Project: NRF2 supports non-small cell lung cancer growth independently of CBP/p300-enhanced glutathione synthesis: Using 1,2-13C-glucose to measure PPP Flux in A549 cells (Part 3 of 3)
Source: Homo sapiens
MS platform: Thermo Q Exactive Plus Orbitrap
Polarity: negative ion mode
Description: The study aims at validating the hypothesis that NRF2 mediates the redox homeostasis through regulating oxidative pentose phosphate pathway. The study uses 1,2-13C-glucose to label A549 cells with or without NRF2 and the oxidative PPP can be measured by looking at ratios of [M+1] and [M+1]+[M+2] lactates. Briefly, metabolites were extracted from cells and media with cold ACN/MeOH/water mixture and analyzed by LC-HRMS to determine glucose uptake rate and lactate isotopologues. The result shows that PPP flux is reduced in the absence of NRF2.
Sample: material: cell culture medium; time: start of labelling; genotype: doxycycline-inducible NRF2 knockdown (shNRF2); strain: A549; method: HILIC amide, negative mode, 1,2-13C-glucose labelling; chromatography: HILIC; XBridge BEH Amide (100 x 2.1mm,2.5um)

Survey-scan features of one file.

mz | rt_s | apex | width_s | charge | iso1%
265.075 | 260 | 1.0e6 | 3 | - | -
427.019 | 260 | 3.8e5 | 3 | - | -
180.037 | 260 | 2.9e5 | 3 | - | -
121.013 | 260 | 2.8e5 | 3 | - | -
225.994 | 260 | 2.7e5 | 3 | - | -
254.961 | 260 | 2.5e5 | 5 | - | -
307.998 | 260 | 2.2e5 | 2 | - | -
656.997 | 260 | 2.0e5 | 3 | - | -
242.103 | 260 | 1.2e5 | 1 | - | -
358.995 | 261 | 3.1e5 | 2 | - | -
574.993 | 261 | 2.7e5 | 3 | - | -
155.031 | 261 | 1.9e5 | 3 | - | -
619.020 | 261 | 7.5e5 | 2 | - | -
545.015 | 261 | 4.0e5 | 3 | - | -
320.997 | 261 | 2.6e5 | 2 | - | -
130.930 | 261 | 2.5e5 | 4 | - | -
365.032 | 261 | 1.4e5 | 2 | - | -
194.988 | 261 | 1.2e5 | 2 | - | -
381.009 | 261 | 1.4e6 | 5 | 1 | 13
537.017 | 261 | 1.4e6 | 2 | 1 | 21
715.039 | 261 | 1.1e6 | 2 | 1 | 22
463.012 | 261 | 9.8e5 | 3 | 1 | 25
345.015 | 261 | 5.1e5 | 2 | - | -
327.057 | 261 | 4.6e5 | 3 | - | -
263.012 | 261 | 4.5e5 | 3 | - | -
701.023 | 261 | 3.8e5 | 1 | - | -
61.227 | 261 | 3.7e5 | 1 | - | -
509.021 | 261 | 3.0e5 | 2 | - | -
109.985 | 261 | 2.9e5 | 2 | - | -
127.995 | 261 | 2.6e5 | 3 | - | -
492.990 | 261 | 2.5e5 | 3 | - | -
222.030 | 261 | 2.2e5 | 2 | - | -
739.000 | 261 | 2.1e5 | 1 | - | -
139.804 | 261 | 2.0e5 | 4 | - | -
288.008 | 261 | 1.7e5 | 2 | - | -
95.980 | 261 | 1.7e5 | 3 | - | -
387.271 | 261 | 1.6e5 | 1 | - | -
70.338 | 261 | 1.4e5 | 1 | - | -
448.996 | 261 | 1.1e5 | 2 | - | -
440.998 | 261 | 2.8e5 | 2 | - | -
165.022 | 261 | 2.5e5 | 4 | - | -
410.987 | 261 | 2.3e5 | 3 | - | -
142.995 | 261 | 2.1e5 | 5 | - | -
403.000 | 261 | 1.9e5 | 2 | - | -
76.256 | 261 | 1.5e5 | 2 | - | -
181.009 | 262 | 1.5e6 | 3 | - | -
267.090 | 262 | 8.7e5 | 3 | - | -
249.025 | 262 | 5.4e5 | 3 | - | -
82.002 | 262 | 3.3e5 | 2 | - | -
217.011 | 262 | 3.1e5 | 3 | - | -
122.021 | 262 | 2.9e5 | 5 | - | -
157.086 | 262 | 2.5e5 | 34 | - | -
390.001 | 262 | 2.5e5 | 2 | - | -
145.049 | 262 | 2.5e5 | 4 | - | -
627.018 | 262 | 2.3e5 | 3 | - | -
206.004 | 262 | 2.3e5 | 3 | - | -
142.242 | 262 | 1.9e5 | 4 | - | -
295.085 | 262 | 1.9e5 | 2 | - | -
284.990 | 262 | 1.8e5 | 3 | - | -
116.971 | 262 | 1.3e5 | 4 | - | -
154.993 | 262 | 4.1e5 | 3 | - | -
294.982 | 262 | 3.9e5 | 3 | - | -
82.028 | 262 | 2.1e5 | 3 | - | -
197.048 | 262 | 2.0e5 | 3 | - | -
129.975 | 262 | 5.9e5 | 1 | - | -
149.944 | 262 | 2.2e5 | 6 | - | -
346.260 | 262 | 1.4e5 | 2 | - | -
257.006 | 262 | 1.6e5 | 2 | - | -
141.071 | 263 | 1.0e6 | 3 | - | -
83.024 | 263 | 9.4e5 | 3 | - | -
148.969 | 263 | 1.6e5 | 4 | - | -
248.847 | 263 | 1.4e5 | 3 | - | -
157.970 | 263 | 1.9e5 | 1 | - | -
85.998 | 263 | 1.4e5 | 2 | - | -
269.249 | 263 | 1.4e5 | 2 | - | -
147.962 | 263 | 1.3e5 | 2 | - | -
95.024 | 263 | 8.0e4 | 24 | - | -
101.980 | 263 | 3.0e5 | 2 | - | -
125.899 | 263 | 2.3e5 | 1 | - | -
256.236 | 263 | 1.7e5 | 8 | - | -
171.873 | 263 | 1.1e5 | 10 | - | -
85.003 | 263 | 9.9e4 | 5 | - | -
106.040 | 263 | 8.6e4 | 2 | - | -
116.933 | 263 | 4.7e5 | 8 | - | -
96.975 | 263 | 3.1e5 | 2 | - | -
72.992 | 263 | 1.7e5 | 32 | - | -
101.060 | 263 | 1.2e5 | 43 | - | -
410.049 | 263 | 1.0e5 | 2 | - | -
350.028 | 263 | 7.5e4 | 1 | - | -
175.002 | 264 | 1.6e6 | 2 | 2 | 15
205.012 | 264 | 1.5e6 | 2 | 2 | 17
351.012 | 264 | 1.5e6 | 2 | 1 | 18
153.007 | 264 | 5.3e5 | 2 | - | -
91.029 | 264 | 4.7e5 | 55 | - | -
216.003 | 264 | 2.9e5 | 3 | - | -
125.899 | 264 | 2.9e5 | 1 | - | -
206.500 | 264 | 2.5e5 | 4 | - | -
117.018 | 264 | 2.2e5 | 8 | - | -
387.045 | 264 | 8.4e4 | 3 | - | -
142.517 | 264 | 1.5e6 | 5 | - | -
120.522 | 264 | 1.4e6 | 1 | - | -
212.979 | 264 | 1.1e6 | 58 | - | -
248.986 | 264 | 1.6e5 | 2 | - | -
378.386 | 264 | 1.2e5 | 1 | - | -
126.904 | 264 | 1.1e5 | 4 | - | -
123.901 | 264 | 8.1e5 | 3 | - | -
197.060 | 264 | 1.1e5 | 5 | - | -
285.040 | 265 | 5.9e5 | 5 | 1 | 17
364.070 | 265 | 2.1e5 | 6 | - | -
370.731 | 265 | 1.2e5 | 2 | - | -
249.099 | 265 | 1.1e5 | 7 | - | -
156.981 | 265 | 1.1e5 | 4 | - | -
424.582 | 265 | 9.6e4 | 8 | - | -
135.970 | 265 | 3.5e5 | 55 | - | -
248.984 | 265 | 1.6e5 | 10 | - | -
253.217 | 265 | 7.9e4 | 10 | - | -
241.050 | 265 | 2.7e5 | 6 | - | -
169.873 | 265 | 7.6e4 | 2 | - | -
120.522 | 265 | 1.1e6 | 4 | - | -
424.081 | 265 | 1.2e5 | 7 | - | -
125.899 | 266 | 2.8e5 | 2 | - | -
332.038 | 266 | 8.7e4 | 4 | - | -
121.040 | 266 | 8.9e4 | 5 | - | -
371.058 | 266 | 3.3e5 | 3 | - | -
242.705 | 266 | 2.3e5 | 6 | - | -
61.989 | 266 | 1.2e5 | 1 | - | -
163.942 | 266 | 8.0e4 | 6 | - | -
375.553 | 266 | 7.7e5 | 7 | 2 | 45
141.011 | 266 | 1.9e5 | 4 | - | -
248.960 | 266 | 1.6e5 | 47 | - | -
366.067 | 266 | 1.5e5 | 5 | - | -
284.056 | 266 | 1.5e5 | 9 | - | -
363.554 | 267 | 2.8e5 | 9 | 2 | 53
418.077 | 267 | 1.3e5 | 7 | - | -
378.720 | 267 | 7.5e4 | 7 | - | -
169.877 | 267 | 2.6e5 | 23 | - | -
371.392 | 267 | 1.8e5 | 9 | - | -
342.567 | 267 | 1.5e5 | 5 | - | -
248.846 | 267 | 1.3e5 | 6 | - | -
730.132 | 267 | 1.2e5 | 6 | 1 | 51
159.938 | 267 | 7.5e4 | 22 | - | -
129.091 | 267 | 1.7e5 | 39 | - | -
376.741 | 267 | 1.2e5 | 2 | - | -
243.040 | 267 | 1.1e5 | 7 | - | -
320.572 | 267 | 9.1e4 | 5 | - | -
410.083 | 268 | 2.8e5 | 8 | 2 | 47
381.734 | 268 | 1.6e5 | 1 | - | -
202.026 | 268 | 1.0e5 | 12 | - | -
95.980 | 268 | 9.2e4 | 5 | - | -
417.073 | 268 | 5.1e5 | 15 | - | -
356.049 | 268 | 4.2e5 | 16 | 1 | 14
248.963 | 268 | 1.4e5 | 12 | - | -
218.999 | 268 | 1.0e5 | 24 | - | -
504.759 | 268 | 8.1e4 | 3 | - | -
169.992 | 268 | 7.7e4 | 20 | - | -
122.032 | 268 | 7.7e4 | 3 | - | -
420.092 | 268 | 7.7e4 | 6 | - | -
343.069 | 268 | 7.6e4 | 5 | - | -
376.406 | 268 | 1.8e5 | 4 | - | -
416.413 | 268 | 1.7e5 | 11 | - | -
248.986 | 268 | 1.6e5 | 14 | - | -
343.046 | 268 | 1.4e5 | 9 | - | -
260.976 | 268 | 9.5e4 | 5 | - | -
378.568 | 268 | 8.0e4 | 2 | - | -
123.901 | 269 | 8.1e5 | 6 | - | -
178.972 | 269 | 2.8e5 | 22 | - | -
355.557 | 269 | 2.5e5 | 5 | - | -
381.881 | 269 | 1.0e5 | 13 | - | -
281.249 | 269 | 9.5e4 | 6 | - | -
143.915 | 269 | 9.0e4 | 27 | - | -
298.060 | 269 | 8.6e4 | 31 | - | -
358.944 | 269 | 8.5e4 | 5 | - | -
116.933 | 269 | 4.3e5 | 3 | - | -
419.089 | 269 | 2.5e5 | 10 | - | -
361.020 | 269 | 1.8e5 | 3 | - | -
203.022 | 269 | 1.5e5 | 12 | - | -
364.046 | 269 | 4.4e5 | 7 | 2 | 43
146.907 | 269 | 1.8e5 | 7 | - | -
362.733 | 269 | 1.6e5 | 4 | - | -
416.748 | 269 | 1.2e5 | 8 | - | -
565.113 | 269 | 8.5e4 | 3 | - | -
125.899 | 269 | 3.1e5 | 9 | - | -
310.036 | 269 | 2.6e5 | 19 | - | -
130.930 | 269 | 1.0e5 | 11 | - | -
544.102 | 269 | 8.4e4 | 11 | - | -
117.927 | 270 | 8.8e5 | 9 | - | -
143.020 | 270 | 2.1e5 | 3 | - | -
364.549 | 270 | 2.0e5 | 5 | - | -
362.399 | 270 | 1.9e5 | 3 | - | -
180.006 | 270 | 1.5e5 | 3 | - | -
573.606 | 270 | 9.2e4 | 6 | - | -
88.987 | 270 | 2.3e5 | 18 | - | -
407.081 | 270 | 1.5e5 | 8 | - | -
123.055 | 270 | 1.1e5 | 32 | - | -
97.039 | 270 | 7.6e4 | 30 | - | -
116.933 | 271 | 4.6e5 | 3 | - | -
155.005 | 271 | 1.4e5 | 2 | - | -
381.734 | 271 | 1.2e5 | 3 | - | -
103.002 | 271 | 1.6e5 | 18 | - | -
141.010 | 271 | 1.4e5 | 11 | - | -
625.123 | 271 | 7.7e4 | 3 | - | -
217.106 | 271 | 7.5e4 | 7 | - | -
372.068 | 271 | 1.6e5 | 8 | 2 | 62
141.070 | 271 | 1.6e5 | 4 | - | -
242.362 | 271 | 8.5e4 | 3 | - | -
141.011 | 271 | 1.2e5 | 4 | - | -
155.063 | 271 | 7.7e4 | 7 | - | -
249.099 | 272 | 1.1e5 | 6 | - | -
371.727 | 272 | 8.2e4 | 3 | - | -
113.023 | 272 | 8.6e4 | 10 | - | -
125.042 | 272 | 6.8e5 | 25 | - | -
130.991 | 272 | 1.5e5 | 17 | - | -
197.154 | 272 | 9.4e4 | 12 | - | -
167.877 | 273 | 3.3e5 | 54 | - | -
573.105 | 273 | 1.1e5 | 11 | - | -
116.933 | 273 | 3.9e5 | 1 | - | -
121.040 | 273 | 1.0e5 | 13 | - | -
140.985 | 274 | 1.8e5 | 15 | - | -
312.023 | 274 | 8.2e4 | 3 | - | -
505.091 | 274 | 8.1e4 | 1 | - | -
115.919 | 274 | 1.1e5 | 8 | - | -
143.020 | 274 | 1.3e5 | 5 | - | -
407.416 | 275 | 1.1e5 | 8 | - | -
343.561 | 275 | 1.1e5 | 2 | - | -
155.007 | 275 | 8.4e4 | 4 | - | -
250.361 | 275 | 6.7e5 | 6 | - | -
78.958 | 275 | 6.4e5 | 51 | - | -
115.039 | 275 | 5.0e5 | 7 | - | -
116.933 | 275 | 5.0e5 | 2 | - | -
339.904 | 275 | 1.7e5 | 28 | - | -
277.074 | 275 | 1.4e5 | 7 | - | -
387.036 | 275 | 9.1e4 | 4 | - | -
376.045 | 275 | 8.5e5 | 7 | 1 | 16
384.061 | 275 | 3.5e5 | 6 | 3 | 43
377.403 | 275 | 2.1e5 | 5 | - | -
321.064 | 275 | 1.6e5 | 4 | - | -
214.041 | 275 | 8.1e4 | 4 | - | -
356.551 | 276 | 2.2e5 | 14 | - | -
244.357 | 276 | 1.8e5 | 7 | - | -
87.007 | 276 | 1.6e5 | 147 | - | -
228.704 | 276 | 1.2e5 | 5 | - | -
248.846 | 276 | 1.2e5 | 7 | - | -
237.698 | 276 | 9.6e4 | 3 | - | -
250.695 | 276 | 3.4e5 | 5 | 3 | 37
366.558 | 276 | 2.5e5 | 4 | - | -
237.030 | 276 | 5.6e5 | 7 | - | -
376.547 | 276 | 4.4e5 | 7 | - | -
565.605 | 276 | 3.2e5 | 10 | 1 | 29
184.380 | 276 | 1.4e5 | 8 | - | -
295.018 | 276 | 1.3e5 | 2 | - | -
213.707 | 276 | 1.1e5 | 11 | - | -
384.730 | 276 | 1.0e5 | 2 | - | -
132.922 | 277 | 2.8e5 | 58 | - | -
731.115 | 277 | 7.9e4 | 4 | - | -
376.734 | 277 | 9.0e5 | 8 | 1 | 10
228.370 | 277 | 2.8e5 | 8 | - | -
209.040 | 277 | 1.0e5 | 10 | - | -
116.933 | 277 | 4.7e5 | 2 | - | -
125.899 | 277 | 2.8e5 | 5 | - | -
566.107 | 277 | 2.3e5 | 7 | 2 | 40
237.364 | 277 | 2.3e5 | 6 | - | -
269.026 | 277 | 1.1e5 | 3 | - | -
407.750 | 277 | 7.9e4 | 2 | - | -
343.059 | 278 | 2.0e5 | 11 | - | -
120.021 | 278 | 1.2e6 | 8 | - | -
311.020 | 278 | 4.2e5 | 22 | - | -
199.043 | 278 | 1.2e5 | 7 | - | -
295.353 | 278 | 1.4e5 | 4 | - | -
240.870 | 278 | 9.9e4 | 6 | - | -
141.070 | 278 | 9.7e4 | 3 | - | -
60.031 | 279 | 1.7e5 | 3 | - | -
122.024 | 279 | 8.2e4 | 5 | - | -
95.980 | 279 | 7.9e4 | 5 | - | -
117.927 | 279 | 9.4e5 | 10 | 1 | 12
372.559 | 279 | 2.3e5 | 6 | 2 | 58
141.011 | 279 | 8.8e4 | 3 | - | -
377.069 | 279 | 5.6e5 | 7 | - | -
174.946 | 279 | 4.7e5 | 52 | - | -
192.911 | 279 | 3.3e5 | 57 | - | -
196.903 | 279 | 2.5e5 | 51 | - | -
60.001 | 279 | 1.4e5 | 4 | - | -
276.941 | 279 | 1.3e5 | 28 | - | -
189.040 | 279 | 1.2e5 | 15 | - | -
378.564 | 279 | 1.1e5 | 3 | - | -
140.961 | 279 | 9.4e4 | 12 | - | -
92.024 | 279 | 8.5e4 | 2 | - | -
222.366 | 279 | 7.8e4 | 1 | - | -
116.933 | 280 | 4.5e5 | 3 | - | -
114.933 | 281 | 4.9e5 | 74 | - | -
130.930 | 281 | 8.1e4 | 7 | - | -
248.986 | 281 | 1.5e5 | 18 | - | -
141.070 | 281 | 9.5e4 | 8 | - | -
155.007 | 281 | 9.4e4 | 7 | - | -
125.899 | 282 | 2.8e5 | 4 | - | -
505.422 | 282 | 1.3e5 | 5 | - | -
236.953 | 283 | 8.3e5 | 81 | - | -
132.867 | 283 | 1.2e5 | 58 | - | -
121.040 | 283 | 9.2e4 | 5 | - | -
331.035 | 283 | 8.9e4 | 9 | - | -
210.900 | 283 | 7.5e4 | 23 | - | -
141.011 | 283 | 7.5e4 | 2 | - | -
123.901 | 283 | 8.4e5 | 18 | - | -
166.022 | 283 | 2.2e5 | 80 | - | -
350.860 | 283 | 1.9e5 | 41 | - | -
249.100 | 283 | 1.1e5 | 11 | - | -
116.933 | 284 | 4.6e5 | 3 | - | -
379.065 | 284 | 9.9e4 | 12 | - | -
155.007 | 284 | 8.2e4 | 5 | - | -
251.029 | 284 | 7.6e4 | 5 | - | -
117.927 | 284 | 1.0e6 | 4 | - | -
133.013 | 284 | 2.5e5 | 60 | - | -
515.762 | 284 | 9.9e4 | 2 | 3 | 58
125.899 | 285 | 3.0e5 | 5 | - | -
124.990 | 285 | 9.9e4 | 16 | - | -
161.045 | 285 | 9.1e4 | 12 | - | -
365.064 | 285 | 2.3e5 | 6 | - | -
382.066 | 285 | 1.4e5 | 5 | - | -
378.814 | 285 | 1.0e5 | 4 | - | -
363.068 | 285 | 1.1e5 | 6 | - | -
155.063 | 285 | 7.6e4 | 13 | - | -
134.894 | 285 | 1.8e5 | 58 | - | -
389.713 | 286 | 8.3e4 | 9 | - | -
284.920 | 286 | 9.3e4 | 17 | - | -
118.926 | 286 | 2.9e5 | 70 | - | -
282.795 | 286 | 2.9e5 | 10 | - | -
376.390 | 286 | 1.4e5 | 2 | - | -
391.717 | 286 | 1.3e5 | 3 | 3 | 58
271.547 | 286 | 9.0e4 | 7 | - | -
388.316 | 286 | 7.8e4 | 3 | - | -
566.096 | 287 | 3.2e5 | 13 | 2 | 81
288.040 | 287 | 2.9e5 | 4 | 2 | 40
382.401 | 287 | 1.7e5 | 2 | 3 | 37
385.058 | 287 | 1.5e5 | 7 | - | -
213.149 | 287 | 1.2e5 | 18 | - | -
143.020 | 287 | 1.1e5 | 11 | - | -
283.788 | 287 | 8.5e4 | 2 | - | -
505.088 | 287 | 8.2e4 | 4 | - | -
288.291 | 288 | 2.0e5 | 11 | - | -
99.924 | 288 | 1.3e5 | 28 | - | -
382.820 | 288 | 1.3e5 | 2 | - | -
154.938 | 288 | 7.9e4 | 12 | - | -
377.062 | 288 | 1.6e6 | 17 | - | -
248.845 | 288 | 1.0e5 | 10 | - | -
351.860 | 288 | 7.5e4 | 17 | - | -
377.731 | 288 | 5.4e5 | 14 | - | -
384.389 | 288 | 5.2e5 | 14 | 3 | 65
286.912 | 288 | 2.8e5 | 56 | - | -
383.070 | 288 | 1.4e5 | 5 | - | -
283.537 | 288 | 1.2e5 | 3 | - | -
273.883 | 289 | 2.7e5 | 48 | - | -
248.963 | 289 | 1.1e5 | 23 | - | -
219.007 | 289 | 1.6e5 | 118 | - | -
377.396 | 289 | 1.2e6 | 16 | - | -
125.899 | 289 | 2.9e5 | 3 | - | -
116.933 | 289 | 4.6e5 | 2 | - | -
125.042 | 289 | 4.0e5 | 32 | - | -
282.545 | 289 | 3.6e5 | 13 | 2 | 33
270.889 | 289 | 9.6e4 | 19 | - | -
272.883 | 290 | 1.1e6 | 58 | - | -
288.909 | 290 | 1.5e5 | 36 | - | -
390.047 | 290 | 1.0e5 | 9 | - | -
117.927 | 290 | 9.3e5 | 2 | - | -
116.933 | 290 | 5.0e5 | 3 | - | -
311.169 | 290 | 1.6e5 | 56 | - | -
510.763 | 290 | 1.4e5 | 3 | - | -
249.100 | 290 | 9.7e4 | 7 | - | -
505.422 | 290 | 8.9e4 | 2 | - | -
155.063 | 290 | 8.3e4 | 6 | - | -
141.070 | 290 | 8.3e4 | 7 | - | -
116.968 | 290 | 7.7e4 | 8 | - | -
129.055 | 290 | 3.7e5 | 43 | - | -
378.065 | 290 | 1.6e5 | 12 | - | -
125.899 | 291 | 2.9e5 | 3 | - | -
271.798 | 291 | 9.9e4 | 2 | - | -
95.980 | 291 | 7.5e4 | 6 | - | -
117.927 | 292 | 9.5e5 | 2 | - | -
274.881 | 292 | 1.2e5 | 36 | - | -
141.022 | 292 | 7.9e4 | 10 | - | -
392.051 | 293 | 9.0e4 | 7 | - | -
292.891 | 293 | 1.5e5 | 32 | - | -
565.605 | 293 | 9.2e4 | 5 | - | -
137.026 | 293 | 8.7e4 | 18 | - | -
195.905 | 294 | 9.4e5 | 63 | - | -
116.933 | 294 | 4.9e5 | 4 | - | -
337.906 | 294 | 3.6e5 | 89 | - | -
125.899 | 294 | 3.1e5 | 2 | - | -
127.075 | 294 | 8.5e4 | 9 | - | -
233.924 | 294 | 1.2e5 | 45 | - | -
169.877 | 295 | 2.4e5 | 31 | - | -
382.820 | 295 | 1.5e5 | 3 | - | -
389.063 | 295 | 8.4e4 | 5 | - | -
197.154 | 295 | 7.5e4 | 22 | - | -
60.001 | 295 | 1.6e5 | 4 | - | -
217.011 | 295 | 1.5e5 | 20 | - | -
248.846 | 295 | 9.0e4 | 4 | - | -
117.927 | 296 | 9.8e5 | 2 | - | -
183.138 | 296 | 8.0e4 | 18 | - | -
144.066 | 296 | 7.7e4 | 14 | - | -
383.568 | 296 | 1.3e5 | 5 | - | -
141.010 | 296 | 8.3e4 | 38 | - | -
